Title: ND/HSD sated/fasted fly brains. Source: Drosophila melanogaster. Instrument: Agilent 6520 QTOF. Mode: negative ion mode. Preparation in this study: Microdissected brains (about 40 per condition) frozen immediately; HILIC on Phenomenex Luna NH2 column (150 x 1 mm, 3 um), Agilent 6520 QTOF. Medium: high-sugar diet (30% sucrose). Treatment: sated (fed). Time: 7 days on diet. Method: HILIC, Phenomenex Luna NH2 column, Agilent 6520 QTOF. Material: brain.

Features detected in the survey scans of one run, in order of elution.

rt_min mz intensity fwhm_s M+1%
15.36 270.931 7.7e2 8 -
15.36 352.862 7.5e2 26 -
15.38 204.913 2.2e3 105 -
15.38 137.034 1.3e3 10 -
15.39 212.909 7.4e2 32 -
15.41 195.086 8.1e2 5 -
15.41 211.061 7.4e2 7 -
15.41 396.862 7.2e2 10 -
15.43 258.922 1.4e3 55 -
15.43 150.940 9.0e2 12 -
15.44 270.880 1.4e3 15 -
15.46 234.923 1.3e3 47 -
15.48 210.916 2.4e3 40 -
15.48 195.082 7.3e2 6 -
15.48 233.043 7.0e2 18 -
15.49 294.889 8.5e2 4 -
15.51 157.124 1.7e3 6 -
15.51 691.975 7.0e2 86 -
15.53 174.954 2.4e3 155 -
15.53 336.897 1.4e3 36 -
15.53 352.856 7.6e2 23 -
15.53 364.886 7.4e2 46 -
15.58 188.901 9.7e2 18 -
15.64 275.947 1.1e3 15 -
15.64 343.951 8.6e2 17 -
15.64 214.921 8.2e2 13 -
15.66 275.950 1.1e3 14 -
15.68 88.041 2.2e3 16 -
15.69 383.973 1.2e3 11 -
15.69 691.972 7.7e2 8 -
15.71 362.958 1.4e3 7 -
15.71 194.006 9.5e2 14 -
15.71 309.028 7.2e2 8 -
15.73 346.987 1.2e3 9 -
15.73 340.981 7.3e2 7 -
15.74 71.015 1.7e3 7 -
15.74 155.010 1.2e3 16 -
15.74 171.985 9.9e2 12 -
15.74 287.952 9.6e2 11 -
15.74 134.972 8.9e2 31 -
15.76 114.020 2.0e3 12 -
15.76 258.920 1.6e3 67 -
15.76 225.952 1.3e3 9 -
15.78 209.979 1.8e3 17 -
15.78 208.934 1.2e3 39 -
15.78 233.926 1.2e3 9 -
15.78 325.010 1.1e3 6 -
15.78 134.035 9.4e2 21 -
15.78 152.934 8.4e2 24 -
15.78 1002.929 7.6e2 8 -
15.78 227.947 7.1e2 7 -
15.78 303.929 6.9e2 16 -
15.79 210.915 2.4e3 12 -
15.79 192.902 1.9e3 192 -
15.79 339.021 1.1e3 17 -
15.79 167.022 8.1e2 14 -
15.79 217.004 7.5e2 17 -
15.81 487.100 9.0e2 11 -
15.83 188.904 1.5e3 18 -
15.83 188.934 8.9e2 9 -
15.84 317.040 2.2e3 12 -
15.84 227.200 7.3e2 26 -
15.84 360.999 7.0e2 11 -
15.86 248.971 2.0e3 53 -
15.86 562.032 1.6e3 12 24
15.86 289.964 9.7e2 15 -
15.86 176.930 7.3e2 12 -
15.88 663.104 2.2e3 12 28
15.88 204.911 1.7e3 13 -
15.88 317.944 1.1e3 13 -
15.88 301.971 9.3e2 18 -
15.89 578.009 2.6e3 12 30
15.89 223.993 1.8e3 15 -
15.89 239.967 8.8e2 15 -
15.89 375.018 7.4e2 8 -
15.89 204.002 7.3e2 10 -
15.91 397.989 1.5e3 15 -
15.91 353.035 1.2e3 12 -
15.91 369.010 9.8e2 8 -
15.91 102.057 9.7e2 15 -
15.91 121.029 8.8e2 34 -
15.91 847.109 7.8e2 7 -
15.91 375.023 7.6e2 10 -
15.91 208.020 7.3e2 15 -
15.93 292.889 1.7e3 6 -
15.93 305.939 9.7e2 17 -
15.93 257.928 7.6e2 10 -
15.94 152.931 9.4e2 22 -
15.94 249.022 8.3e2 11 -
15.99 1031.984 1.8e3 7 -
15.99 176.045 9.8e2 63 -
15.99 1062.021 7.9e2 13 -
15.99 247.041 7.8e2 9 -
16.08 114.926 1.8e3 91 -
16.08 196.908 1.2e3 15 -
16.08 283.263 8.7e2 100 -
16.11 115.077 7.7e2 9 -
16.14 248.869 1.3e3 41 -
16.14 370.864 6.8e2 27 -
16.16 150.939 1.3e3 52 -
16.16 212.911 1.1e3 27 -
16.16 152.933 8.2e2 27 -
16.18 274.879 6.9e2 30 -
16.21 254.880 9.6e2 13 -
16.23 138.941 2.6e3 100 -
16.23 156.990 9.3e2 12 -
16.23 247.048 7.4e2 15 -
16.26 208.936 9.5e2 8 -
16.28 248.974 1.3e3 8 -
16.29 1030.013 2.4e3 4 -
16.29 270.931 7.9e2 18 -
16.33 248.972 1.2e3 37 -
16.34 188.904 1.7e3 29 -
16.36 270.877 1.5e3 55 -
16.36 192.954 1.0e3 51 -
16.38 310.899 1.6e3 33 -
16.38 234.923 1.4e3 32 -
16.38 190.899 8.6e2 39 -
16.41 210.917 2.4e3 91 -
16.41 352.854 9.0e2 17 -
16.44 137.934 6.9e2 17 -
16.46 269.065 1.2e3 12 -
16.46 293.889 7.2e2 12 -
16.48 156.987 8.7e2 29 -
16.51 236.862 1.9e3 66 -
16.51 196.911 8.7e2 14 -
16.51 230.858 7.3e2 37 -
16.51 254.879 6.9e2 22 -
16.54 880.017 1.1e3 10 -
16.54 194.937 1.1e3 11 -
16.61 194.940 1.2e3 10 -
16.61 121.032 7.7e2 14 -
16.63 140.937 1.4e3 48 -
16.63 204.913 1.3e3 34 -
16.64 214.917 1.0e3 9 -
16.64 364.886 8.9e2 16 -
16.64 370.863 8.1e2 12 -
16.64 60.994 7.0e2 62 -
16.64 249.020 6.9e2 8 -
16.66 248.871 1.3e3 15 -
16.68 274.880 7.5e2 12 -
16.69 188.905 1.6e3 20 -
16.71 194.936 1.2e3 10 -
16.71 208.936 7.8e2 7 -
16.73 188.902 1.7e3 10 -
16.78 370.869 1.1e3 9 -
16.81 293.079 1.7e3 13 -
16.83 283.264 7.0e2 30 -
16.84 293.082 1.4e3 13 -
16.86 336.898 1.5e3 62 -
16.88 217.083 1.9e3 16 -
16.89 196.907 9.7e2 22 -
16.89 150.937 9.5e2 11 -
16.91 207.067 2.3e3 11 -
16.91 1062.017 1.4e3 3 -
16.91 196.912 9.5e2 13 -
16.91 248.871 9.3e2 52 -
16.93 996.007 2.7e3 6 21
16.93 1031.979 2.6e3 3 -
16.94 188.901 1.4e3 7 -
16.94 122.972 7.2e2 21 -
16.98 143.109 7.1e2 6 -
17.01 294.885 1.2e3 24 -
17.01 171.138 8.4e2 48 -
17.01 192.951 8.1e2 12 -
17.03 396.862 9.6e2 33 -
17.03 128.035 9.0e2 27 -
17.04 445.052 2.3e3 13 19
17.04 296.086 1.2e3 10 -
17.04 283.267 8.0e2 11 -
17.06 247.043 8.1e2 25 -
17.06 257.922 7.1e2 13 -
17.08 293.890 1.1e3 24 -
17.08 145.061 7.3e2 6 -
17.09 312.061 1.8e3 11 -
17.09 274.878 1.1e3 16 -
17.14 270.880 1.3e3 40 -
17.14 274.881 9.2e2 19 -
17.16 194.938 1.5e3 72 -
17.18 214.913 1.3e3 17 -
17.19 208.933 1.5e3 22 -
17.23 156.945 2.0e3 107 -
17.23 150.937 9.8e2 6 -
17.24 255.233 1.4e3 83 -
17.24 196.906 1.1e3 38 -
17.28 140.012 2.0e3 13 -
17.28 366.888 9.7e2 13 -
17.28 283.263 8.2e2 60 -
17.31 274.883 9.7e2 8 -
17.31 366.884 7.6e2 7 -
17.33 176.047 7.3e2 13 -
17.36 311.902 7.9e2 17 -
17.44 287.912 7.7e2 18 -
17.44 412.821 7.3e2 30 -
17.48 233.041 6.8e2 10 -
17.54 247.043 6.9e2 13 -
17.58 150.938 1.1e3 24 -
17.58 141.017 9.0e2 46 -
17.58 474.835 7.6e2 17 -
17.68 212.912 7.8e2 38 -
